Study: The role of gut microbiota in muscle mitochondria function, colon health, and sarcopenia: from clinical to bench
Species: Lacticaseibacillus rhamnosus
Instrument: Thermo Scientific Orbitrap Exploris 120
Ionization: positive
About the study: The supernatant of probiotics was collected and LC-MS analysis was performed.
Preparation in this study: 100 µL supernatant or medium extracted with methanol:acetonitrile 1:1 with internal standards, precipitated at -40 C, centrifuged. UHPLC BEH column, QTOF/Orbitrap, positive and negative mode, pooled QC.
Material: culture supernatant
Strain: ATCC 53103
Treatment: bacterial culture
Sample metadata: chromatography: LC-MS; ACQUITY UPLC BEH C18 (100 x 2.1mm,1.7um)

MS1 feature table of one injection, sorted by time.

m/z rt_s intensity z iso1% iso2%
546.8 285 5.0e5 - - -
942.4 285 5.0e5 - - -
754.7 285 4.8e5 - - -
638.3 286 1.7e6 1 35 -
442.7 286 1.5e6 - - -
709.4 286 1.5e6 - - -
653.0 286 1.4e6 - - -
427.7 286 1.3e6 - - -
652.6 286 1.3e6 - - -
638.8 286 1.2e6 - - -
709.9 286 1.2e6 - - -
674.8 286 1.1e6 - - -
74.1 286 1.1e6 - - -
677.8 286 1.1e6 - - -
678.3 286 1.0e6 - - -
1062.2 286 1.0e6 - - -
653.3 286 1.0e6 - - -
515.3 286 9.4e5 1 24 -
1062.5 286 9.2e5 - - -
738.4 286 8.7e5 1 36 -
760.0 286 8.6e5 1 44 -
760.4 286 7.5e5 1 30 -
759.7 286 7.5e5 1 50 -
953.9 286 7.0e5 1 50 -
954.4 286 6.7e5 1 29 -
675.3 286 6.6e5 - - -
443.2 286 6.2e5 - - -
1061.8 286 5.8e5 - - -
428.2 286 5.5e5 - - -
515.8 286 5.2e5 - - -
570.3 286 5.0e5 - - -
896.4 287 1.3e6 1 67 -
962.0 287 5.6e5 1 61 -
962.4 287 5.4e5 - - -
713.9 287 1.7e6 1 29 -
714.4 287 1.3e6 - - -
163.1 287 1.3e6 - - -
896.9 287 1.3e6 - - -
543.6 287 9.7e5 - - -
543.9 287 8.4e5 - - -
